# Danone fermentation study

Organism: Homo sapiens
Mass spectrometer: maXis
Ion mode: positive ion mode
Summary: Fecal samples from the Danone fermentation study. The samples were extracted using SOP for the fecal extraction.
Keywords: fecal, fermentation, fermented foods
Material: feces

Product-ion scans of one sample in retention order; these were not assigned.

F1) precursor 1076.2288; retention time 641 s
mass/charge | RelativeIntensity
----- | -----
82.944 | 26
115.081 | 26
200.125 | 28
226.948 | 25
258.169 | 33
337.091 | 39
342.199 | 31
486.328 | 33
626.416 | 31
717.471 | 36
815.412 | 26
862.484 | 31
923.584 | 26
960.004 | 28
1024.105 | 27
1046.390 | 33
1052.728 | 91
1053.242 | 43
1073.258 | 159
1073.749 | 169
1074.261 | 73
1076.225 | 999

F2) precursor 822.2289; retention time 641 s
mass/charge | RelativeIntensity
----- | -----
87.044 | 112
108.084 | 83
206.136 | 63
336.234 | 56
337.105 | 62
338.111 | 50
341.190 | 50
373.923 | 56
685.418 | 53
802.536 | 55
802.894 | 257
803.224 | 120
803.569 | 93
803.889 | 144
818.622 | 71
819.276 | 67
819.584 | 104
819.629 | 147
819.909 | 201
820.235 | 426
820.564 | 230
822.221 | 999

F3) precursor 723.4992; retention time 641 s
mass/charge | RelativeIntensity
----- | -----
81.033 | 189
87.044 | 837
175.138 | 133
200.122 | 289
203.130 | 241
233.177 | 133
257.161 | 126
258.160 | 165
287.181 | 277
337.101 | 133
337.238 | 129
429.289 | 168
475.283 | 124
685.438 | 999
686.441 | 311
720.508 | 150
720.630 | 192
720.683 | 187
721.516 | 392
721.847 | 363
723.495 | 908

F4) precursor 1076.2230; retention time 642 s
mass/charge | RelativeIntensity
----- | -----
81.029 | 48
87.043 | 85
256.185 | 28
313.202 | 50
365.138 | 30
376.089 | 26
378.997 | 29
826.513 | 26
862.242 | 33
997.978 | 28
1001.706 | 35
1047.193 | 39
1052.725 | 68
1053.246 | 82
1053.737 | 37
1069.439 | 25
1073.109 | 27
1073.246 | 75
1073.748 | 271
1074.127 | 33
1074.247 | 140
1076.230 | 999

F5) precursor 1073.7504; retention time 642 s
mass/charge | RelativeIntensity
----- | -----
87.046 | 339
203.128 | 325
337.096 | 293
366.125 | 218
389.244 | 125
415.226 | 130
467.815 | 125
608.070 | 130
724.807 | 130
742.843 | 139
867.625 | 135
867.664 | 135
881.590 | 172
918.292 | 177
937.119 | 144
1024.229 | 130
1052.724 | 283
1053.385 | 172
1054.206 | 163
1069.986 | 149
1071.261 | 135
1073.747 | 999

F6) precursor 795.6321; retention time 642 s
mass/charge | RelativeIntensity
----- | -----
117.092 | 153
186.128 | 101
233.177 | 138
273.185 | 162
305.873 | 281
325.220 | 190
337.102 | 113
365.137 | 94
438.297 | 227
447.295 | 112
525.344 | 129
554.363 | 141
563.372 | 124
641.429 | 101
679.458 | 125
680.458 | 94
725.494 | 96
747.483 | 96
791.527 | 136
792.534 | 117
793.492 | 999
795.626 | 762

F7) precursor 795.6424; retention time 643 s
mass/charge | RelativeIntensity
----- | -----
99.078 | 94
117.091 | 205
233.175 | 94
302.709 | 109
325.223 | 196
380.245 | 116
409.263 | 114
447.290 | 186
467.301 | 127
525.351 | 109
554.868 | 198
679.454 | 117
737.493 | 112
747.491 | 114
791.535 | 99
791.693 | 109
792.028 | 134
792.526 | 255
793.492 | 999
793.580 | 109
793.635 | 109
795.632 | 838

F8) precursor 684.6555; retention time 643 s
mass/charge | RelativeIntensity
----- | -----
255.276 | 235
261.130 | 299
282.286 | 662
295.862 | 248
300.289 | 299
316.174 | 216
338.069 | 267
339.114 | 229
343.223 | 337
364.253 | 280
365.140 | 471
366.140 | 414
371.253 | 274
384.397 | 210
429.296 | 216
666.632 | 433
667.644 | 344
681.208 | 223
681.479 | 853
681.569 | 999
682.113 | 242
682.572 | 439

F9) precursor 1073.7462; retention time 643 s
mass/charge | RelativeIntensity
----- | -----
87.042 | 434
226.954 | 236
291.117 | 225
417.251 | 236
475.291 | 181
705.790 | 176
706.490 | 214
757.334 | 181
899.969 | 198
938.166 | 203
1026.001 | 181
1046.245 | 192
1052.725 | 252
1053.200 | 214
1053.724 | 340
1054.239 | 296
1066.007 | 181
1070.701 | 187
1070.768 | 241
1071.246 | 335
1071.771 | 335
1073.755 | 999

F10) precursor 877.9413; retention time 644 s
mass/charge | RelativeIntensity
----- | -----
99.080 | 301
127.077 | 272
226.952 | 248
559.492 | 272
560.520 | 296
706.508 | 296
706.648 | 296
803.227 | 260
822.212 | 349
860.903 | 384
861.253 | 946
864.595 | 390
869.771 | 272
873.576 | 615
874.022 | 284
874.092 | 999
874.511 | 278
874.591 | 532
875.107 | 426
875.243 | 319
875.631 | 561
877.939 | 426

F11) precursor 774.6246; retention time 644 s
mass/charge | RelativeIntensity
----- | -----
226.954 | 55
249.144 | 42
318.186 | 42
337.113 | 62
365.140 | 48
374.004 | 41
636.882 | 41
706.505 | 50
706.631 | 999
707.632 | 547
708.648 | 140
725.817 | 49
728.611 | 47
731.004 | 47
757.984 | 41
770.622 | 118
771.438 | 50
771.620 | 147
772.013 | 50
772.886 | 42

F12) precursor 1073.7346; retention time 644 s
mass/charge | RelativeIntensity
----- | -----
87.045 | 999
186.121 | 137
203.132 | 407
255.223 | 232
261.158 | 193
319.210 | 206
417.249 | 339
429.269 | 163
458.296 | 146
532.479 | 129
737.508 | 171
766.506 | 180
803.208 | 133
1001.192 | 146
1010.191 | 146
1023.679 | 159
1044.996 | 146
1053.240 | 407
1069.998 | 133
1070.532 | 236
1070.770 | 197
1071.245 | 137

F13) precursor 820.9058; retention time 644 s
mass/charge | RelativeIntensity
----- | -----
87.044 | 461
101.073 | 446
261.163 | 384
371.236 | 392
438.277 | 415
447.249 | 300
545.351 | 400
583.843 | 338
614.886 | 307
657.385 | 338
786.516 | 315
795.549 | 338
802.893 | 461
803.239 | 523
803.563 | 707
806.552 | 484
816.566 | 423
818.572 | 707
818.912 | 407
819.100 | 315
819.242 | 330
820.906 | 999

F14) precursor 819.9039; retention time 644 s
mass/charge | RelativeIntensity
----- | -----
87.044 | 484
99.082 | 257
158.964 | 200
229.150 | 266
257.165 | 218
258.163 | 191
295.847 | 178
337.101 | 377
337.203 | 209
409.267 | 173
496.334 | 346
724.784 | 195
749.931 | 182
786.526 | 257
795.549 | 195
802.886 | 382
816.060 | 999
816.563 | 572
817.081 | 218
817.572 | 253
818.248 | 897
819.897 | 617

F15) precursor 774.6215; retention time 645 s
mass/charge | RelativeIntensity
----- | -----
603.300 | 52
706.509 | 77
706.630 | 999
707.634 | 415
708.641 | 84
725.496 | 47
729.612 | 59
770.622 | 132
771.009 | 54
771.542 | 41
771.613 | 100
774.632 | 47

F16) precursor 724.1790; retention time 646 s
mass/charge | RelativeIntensity
----- | -----
81.029 | 287
87.044 | 438
117.095 | 166
229.144 | 307
233.174 | 360
267.177 | 196
287.192 | 169
305.871 | 247
331.726 | 186
429.286 | 174
438.288 | 156
438.802 | 159
505.340 | 274
679.458 | 151
685.427 | 999
686.440 | 418
709.471 | 239
721.487 | 259
721.846 | 181
722.502 | 264
724.176 | 340

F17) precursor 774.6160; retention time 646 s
mass/charge | RelativeIntensity
----- | -----
226.954 | 42
337.104 | 50
365.134 | 48
487.831 | 53
499.332 | 46
706.537 | 44
706.631 | 999
707.637 | 503
708.639 | 101
709.650 | 50
725.529 | 68
725.825 | 69
770.616 | 89
771.028 | 70
771.517 | 52
771.611 | 59

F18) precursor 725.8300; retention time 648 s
mass/charge | RelativeIntensity
----- | -----
87.046 | 34
117.091 | 41
175.132 | 30
186.124 | 26
215.141 | 36
233.175 | 27
247.832 | 21
267.177 | 26
286.863 | 26
305.868 | 42
325.223 | 37
554.875 | 20
685.438 | 141
686.437 | 57
706.140 | 26
722.523 | 26
723.164 | 129
723.505 | 69
723.837 | 131
724.178 | 112
724.242 | 28
725.830 | 999

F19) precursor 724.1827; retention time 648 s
mass/charge | RelativeIntensity
----- | -----
81.030 | 178
87.044 | 422
99.081 | 310
115.074 | 233
117.090 | 349
175.134 | 236
186.126 | 231
200.123 | 278
233.175 | 336
267.188 | 225
295.849 | 260
409.260 | 173
621.414 | 260
679.459 | 246
685.377 | 199
685.439 | 999
686.438 | 378
718.498 | 244
721.590 | 231
722.508 | 181
722.620 | 173

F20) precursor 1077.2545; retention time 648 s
mass/charge | RelativeIntensity
----- | -----
87.046 | 111
297.291 | 52
331.135 | 60
338.120 | 43
563.383 | 47
766.141 | 43
795.545 | 72
874.902 | 45
936.859 | 43
1005.052 | 55
1024.211 | 56
1052.708 | 91
1063.358 | 45
1073.234 | 101
1073.741 | 153
1074.118 | 43
1074.261 | 303
1074.764 | 220
1075.269 | 161
1075.613 | 44
1075.726 | 999
1077.240 | 996

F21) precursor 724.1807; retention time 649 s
mass/charge | RelativeIntensity
----- | -----
87.044 | 783
117.089 | 324
215.140 | 244
233.174 | 306
244.167 | 168
325.213 | 171
390.253 | 176
409.263 | 244
438.300 | 166
447.298 | 213
496.835 | 226
583.395 | 191
661.459 | 186
685.438 | 999
686.442 | 618
721.590 | 341
721.843 | 206
722.203 | 181
724.175 | 863

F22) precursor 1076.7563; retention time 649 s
mass/charge | RelativeIntensity
----- | -----
87.044 | 180
171.101 | 137
226.953 | 150
233.169 | 167
597.347 | 141
621.429 | 146
758.021 | 133
795.533 | 154
853.599 | 133
860.916 | 141
892.315 | 150
935.100 | 150
943.699 | 137
988.668 | 180
1010.438 | 133
1052.707 | 489
1053.221 | 429
1053.709 | 154
1073.245 | 531
1073.752 | 347
1074.263 | 999
1074.761 | 167

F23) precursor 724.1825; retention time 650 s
mass/charge | RelativeIntensity
----- | -----
87.044 | 999
117.089 | 566
215.143 | 509
233.175 | 323
244.168 | 327
267.176 | 577
389.252 | 520
409.273 | 296
438.287 | 524
447.292 | 418
467.303 | 596
563.388 | 273
612.416 | 338
621.406 | 315
641.424 | 273
685.429 | 809
686.439 | 645
721.504 | 577
722.514 | 308
724.173 | 672

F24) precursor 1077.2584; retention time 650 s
mass/charge | RelativeIntensity
----- | -----
87.045 | 87
117.090 | 33
157.119 | 36
175.133 | 34
273.190 | 35
389.313 | 35
445.661 | 34
505.342 | 37
661.412 | 46
939.617 | 38
958.332 | 35
967.605 | 35
986.686 | 54
1053.225 | 72
1073.256 | 71
1073.740 | 76
1074.272 | 75
1074.792 | 39
1075.260 | 91
1075.342 | 47
1075.723 | 711
1077.249 | 999

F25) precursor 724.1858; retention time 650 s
mass/charge | RelativeIntensity
----- | -----
87.042 | 355
117.091 | 344
175.133 | 155
186.123 | 219
267.180 | 181
305.874 | 193
313.203 | 190
325.220 | 172
344.900 | 157
363.913 | 158
409.267 | 186
447.291 | 205
496.326 | 172
554.377 | 172
563.375 | 204
679.462 | 235
685.436 | 999
686.445 | 272
720.607 | 155
721.499 | 174
722.517 | 174
724.181 | 905

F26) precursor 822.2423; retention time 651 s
mass/charge | RelativeIntensity
----- | -----
87.041 | 315
175.132 | 352
226.950 | 278
337.108 | 360
409.262 | 299
429.278 | 201
438.282 | 258
448.295 | 201
499.336 | 205
554.383 | 213
612.410 | 250
699.480 | 209
777.733 | 196
795.544 | 283
802.900 | 205
818.226 | 229
818.570 | 406
819.242 | 233
819.593 | 283
819.897 | 221
820.239 | 798
820.577 | 999

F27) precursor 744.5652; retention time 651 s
mass/charge | RelativeIntensity
----- | -----
101.072 | 185
186.112 | 152
201.958 | 133
203.127 | 133
237.813 | 144
273.192 | 181
309.277 | 289
433.394 | 133
591.377 | 155
626.917 | 137
676.588 | 999
677.585 | 603
724.810 | 226
725.497 | 400
725.827 | 681
740.839 | 129
741.625 | 181
741.978 | 137
742.509 | 259
742.574 | 133
742.850 | 315
744.571 | 148

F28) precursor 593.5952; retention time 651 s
mass/charge | RelativeIntensity
----- | -----
309.327 | 247
310.309 | 999
311.314 | 225
327.338 | 140
590.442 | 59
593.596 | 437

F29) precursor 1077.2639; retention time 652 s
mass/charge | RelativeIntensity
----- | -----
87.044 | 44
157.106 | 50
233.178 | 36
418.291 | 29
677.453 | 30
726.153 | 35
751.321 | 32
853.568 | 30
912.637 | 31
954.380 | 31
970.692 | 44
974.199 | 30
1007.103 | 30
1073.242 | 40
1073.753 | 69
1074.260 | 126
1074.772 | 119
1075.182 | 43
1075.223 | 42
1075.300 | 39
1075.718 | 282
1077.255 | 999

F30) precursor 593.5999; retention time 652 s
mass/charge | RelativeIntensity
----- | -----
268.158 | 43
309.324 | 157
310.312 | 999
311.316 | 299
327.335 | 347
337.101 | 63
342.945 | 44
490.950 | 41
525.292 | 50
590.062 | 45
590.357 | 63
590.433 | 45
590.516 | 44
590.568 | 41
591.367 | 123
591.412 | 79
591.595 | 50
593.594 | 753

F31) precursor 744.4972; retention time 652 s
mass/charge | RelativeIntensity
----- | -----
87.045 | 111
156.138 | 77
175.133 | 76
337.099 | 100
351.222 | 96
360.241 | 83
676.596 | 271
713.597 | 77
725.153 | 74
725.487 | 354
725.837 | 374
725.893 | 88
726.167 | 206
728.532 | 85
740.607 | 92
741.497 | 81
741.572 | 83
741.996 | 111
742.511 | 332
742.580 | 72
742.832 | 308
744.495 | 999

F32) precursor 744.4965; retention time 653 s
mass/charge | RelativeIntensity
----- | -----
81.034 | 132
87.046 | 237
117.089 | 91
203.133 | 106
226.957 | 139
276.838 | 80
337.110 | 93
365.127 | 78
676.591 | 328
686.806 | 119
716.146 | 76
724.779 | 85
725.505 | 493
725.832 | 324
726.171 | 232
726.481 | 211
740.597 | 82
742.493 | 367
742.580 | 85
742.843 | 319
742.989 | 89
744.498 | 999

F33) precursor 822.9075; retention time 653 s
mass/charge | RelativeIntensity
----- | -----
99.079 | 81
117.090 | 90
325.216 | 57
337.108 | 63
409.763 | 81
421.955 | 104
438.283 | 81
447.291 | 79
458.297 | 58
496.326 | 60
587.548 | 48
737.498 | 67
806.543 | 61
819.279 | 51
819.536 | 56
819.888 | 55
820.226 | 140
820.575 | 287
820.916 | 317
821.053 | 228
821.251 | 379
822.898 | 999

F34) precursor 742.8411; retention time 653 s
mass/charge | RelativeIntensity
----- | -----
81.031 | 612
87.030 | 450
87.044 | 999
261.166 | 574
268.951 | 425
273.186 | 425
309.279 | 687
365.141 | 737
412.935 | 487
417.259 | 500
447.092 | 425
676.579 | 549
677.588 | 612
701.480 | 587
704.975 | 437
725.500 | 425
739.258 | 462
739.498 | 887
739.539 | 624
740.617 | 412

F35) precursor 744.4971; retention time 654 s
mass/charge | RelativeIntensity
----- | -----
87.043 | 83
115.069 | 62
203.123 | 59
258.176 | 65
261.169 | 68
309.275 | 79
315.201 | 56
335.213 | 80
337.099 | 81
676.596 | 72
725.495 | 208
725.824 | 168
726.142 | 59
726.185 | 84
726.504 | 166
728.809 | 57
729.823 | 56
741.482 | 70
741.990 | 53
742.534 | 208
742.845 | 82
744.494 | 999

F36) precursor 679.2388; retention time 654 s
mass/charge | RelativeIntensity
----- | -----
226.950 | 45
337.102 | 483
338.111 | 126
365.086 | 47
365.135 | 999
366.140 | 186
631.400 | 50
675.444 | 42
677.408 | 171

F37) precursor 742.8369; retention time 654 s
mass/charge | RelativeIntensity
----- | -----
87.043 | 999
164.884 | 259
215.171 | 266
226.955 | 296
287.684 | 266
288.153 | 296
345.728 | 259
385.246 | 429
417.248 | 378
429.290 | 311
676.599 | 303
701.489 | 296
725.503 | 659
725.820 | 370
739.431 | 303
739.490 | 444
739.527 | 333
739.634 | 274
739.696 | 281
740.153 | 378
741.196 | 414
742.844 | 762

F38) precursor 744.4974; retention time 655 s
mass/charge | RelativeIntensity
----- | -----
81.030 | 115
87.044 | 209
117.090 | 40
157.124 | 44
200.121 | 77
327.228 | 43
337.100 | 128
446.287 | 43
533.324 | 52
676.595 | 42
676.637 | 42
677.617 | 48
725.500 | 70
725.834 | 282
726.186 | 110
726.500 | 82
741.192 | 59
741.523 | 77
741.580 | 48
742.507 | 366
742.845 | 243
744.496 | 999

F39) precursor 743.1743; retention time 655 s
mass/charge | RelativeIntensity
----- | -----
81.032 | 424
87.045 | 806
313.208 | 285
353.906 | 252
397.379 | 290
417.239 | 398
487.334 | 226
676.579 | 247
681.803 | 220
709.468 | 220
725.495 | 489
725.835 | 655
728.827 | 301
729.163 | 279
735.880 | 247
738.505 | 226
739.532 | 295
740.859 | 247
740.986 | 231
741.480 | 252
741.527 | 779
743.171 | 999

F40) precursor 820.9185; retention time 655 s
mass/charge | RelativeIntensity
----- | -----
99.080 | 409
101.098 | 293
158.959 | 198
186.129 | 252
228.825 | 190
244.179 | 198
496.328 | 272
554.361 | 268
583.394 | 462
612.407 | 371
621.412 | 326
795.540 | 198
803.219 | 309
815.708 | 206
816.559 | 272
817.521 | 223
817.677 | 198
817.886 | 194
818.592 | 231
818.924 | 256
819.088 | 272
820.910 | 999

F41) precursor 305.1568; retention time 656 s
mass/charge | RelativeIntensity
----- | -----
91.057 | 99
167.145 | 33
172.031 | 30
212.239 | 63
229.143 | 30
258.114 | 29
303.139 | 39
305.159 | 999

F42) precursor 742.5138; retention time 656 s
mass/charge | RelativeIntensity
----- | -----
81.031 | 231
87.045 | 609
145.085 | 171
203.128 | 191
233.176 | 203
261.162 | 191
315.204 | 243
337.101 | 255
359.208 | 191
676.619 | 318
677.407 | 183
701.496 | 283
713.459 | 183
719.496 | 183
728.832 | 195
729.458 | 191
738.777 | 183
739.016 | 259
739.159 | 183
740.492 | 370
740.849 | 318
742.514 | 999

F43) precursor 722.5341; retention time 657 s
mass/charge | RelativeIntensity
----- | -----
117.090 | 721
175.132 | 579
186.124 | 392
244.170 | 794
305.868 | 402
325.221 | 510
363.918 | 583
380.752 | 298
409.769 | 350
438.792 | 413
447.291 | 437
467.316 | 316
467.812 | 340
496.335 | 579
505.340 | 489
525.363 | 298
563.376 | 552
621.413 | 385
670.961 | 323
679.466 | 510
685.439 | 999
720.007 | 375

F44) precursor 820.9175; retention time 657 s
mass/charge | RelativeIntensity
----- | -----
115.074 | 213
117.095 | 256
157.124 | 224
175.132 | 400
233.180 | 184
400.949 | 220
409.266 | 216
447.284 | 209
467.306 | 213
496.330 | 433
505.350 | 184
583.398 | 198
612.408 | 188
617.580 | 180
758.580 | 184
795.547 | 209
816.564 | 206
817.061 | 202
817.204 | 188
817.534 | 267
818.591 | 429
820.922 | 999

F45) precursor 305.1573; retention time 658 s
mass/charge | RelativeIntensity
----- | -----
90.976 | 38
91.054 | 26
169.009 | 23
238.957 | 32
303.139 | 128
305.158 | 999

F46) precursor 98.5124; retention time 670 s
mass/charge | RelativeIntensity
----- | -----
78.051 | 40
79.000 | 72
86.007 | 58
87.004 | 999
90.948 | 93
96.010 | 820
97.010 | 198

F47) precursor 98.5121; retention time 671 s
mass/charge | RelativeIntensity
----- | -----
77.999 | 45
86.007 | 49
87.004 | 929
90.947 | 53
96.009 | 999
97.009 | 89

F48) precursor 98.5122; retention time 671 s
mass/charge | RelativeIntensity
----- | -----
77.998 | 62
87.005 | 947
90.947 | 81
95.012 | 50
96.010 | 999
97.010 | 132

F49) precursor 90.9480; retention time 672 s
mass/charge | RelativeIntensity
----- | -----
78.002 | 97
79.021 | 64
82.997 | 85
87.005 | 999
88.005 | 601
88.022 | 154
89.001 | 131
90.948 | 256

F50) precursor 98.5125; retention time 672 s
mass/charge | RelativeIntensity
----- | -----
77.998 | 73
87.005 | 999
88.003 | 50
90.947 | 57
95.012 | 68
96.010 | 767
97.009 | 95

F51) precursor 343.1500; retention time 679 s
mass/charge | RelativeIntensity
----- | -----
105.033 | 185
163.075 | 999
164.076 | 101
287.867 | 70

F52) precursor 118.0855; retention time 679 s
mass/charge | RelativeIntensity
----- | -----
94.948 | 54
96.010 | 46
106.012 | 64
112.952 | 74
114.104 | 32
118.087 | 999

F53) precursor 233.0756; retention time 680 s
mass/charge | RelativeIntensity
----- | -----
105.033 | 294
133.970 | 75
136.930 | 56
160.994 | 66
170.914 | 77
176.984 | 63
180.908 | 84
188.930 | 120
191.971 | 79
193.929 | 249
197.007 | 84
201.928 | 122
202.172 | 61
209.067 | 84
209.956 | 81
210.879 | 61
210.931 | 99
211.940 | 240
215.023 | 59
229.015 | 77
229.897 | 63
233.079 | 999

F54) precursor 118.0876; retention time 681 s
mass/charge | RelativeIntensity
----- | -----
88.900 | 64
94.943 | 193
96.973 | 46
118.086 | 999

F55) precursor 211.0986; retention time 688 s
mass/charge | RelativeIntensity
----- | -----
95.089 | 49
105.033 | 324
149.061 | 999
150.058 | 48
170.914 | 103
186.938 | 65
186.964 | 43
188.922 | 183
197.998 | 41

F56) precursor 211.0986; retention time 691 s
mass/charge | RelativeIntensity
----- | -----
105.033 | 355
106.040 | 90
113.063 | 70
118.985 | 99
147.084 | 64
149.061 | 999
150.062 | 125
166.931 | 128
169.925 | 70
175.921 | 70
178.919 | 99
179.950 | 160
181.946 | 83
181.961 | 102
188.933 | 106
193.931 | 93
198.015 | 61
205.918 | 90

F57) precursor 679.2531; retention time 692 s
mass/charge | RelativeIntensity
----- | -----
105.037 | 185
148.974 | 60
163.080 | 107
274.890 | 73
337.051 | 148
337.106 | 255
338.112 | 172
365.102 | 70
365.140 | 999
366.135 | 187
402.781 | 60
404.696 | 70
448.200 | 65
466.705 | 68
540.324 | 83
546.448 | 60
555.200 | 94
598.201 | 60
615.724 | 75
629.796 | 60
630.221 | 68
640.891 | 68

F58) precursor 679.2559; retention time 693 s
mass/charge | RelativeIntensity
----- | -----
277.115 | 72
337.055 | 74
337.112 | 363
338.106 | 149
354.910 | 56
365.092 | 45
365.138 | 999
365.267 | 50
366.138 | 83
367.134 | 45
383.876 | 52
408.854 | 59
480.831 | 47
527.128 | 56
579.821 | 59
580.149 | 61
588.536 | 65
594.193 | 63
604.753 | 52
616.798 | 54
636.565 | 47
652.890 | 50

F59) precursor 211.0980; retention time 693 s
mass/charge | RelativeIntensity
----- | -----
97.059 | 62
99.080 | 51
105.034 | 330
149.020 | 96
149.060 | 999
150.062 | 41
152.116 | 60
155.176 | 73
167.031 | 51
170.914 | 46
172.957 | 110
179.920 | 43
193.889 | 44
200.922 | 48

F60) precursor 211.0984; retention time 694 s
mass/charge | RelativeIntensity
----- | -----
97.986 | 59
99.043 | 55
105.033 | 462
123.045 | 53
135.118 | 82
149.060 | 999
150.061 | 186
157.971 | 59
166.986 | 61
167.103 | 41
168.922 | 49
170.907 | 47
187.016 | 69
188.933 | 43
193.927 | 102
205.927 | 108
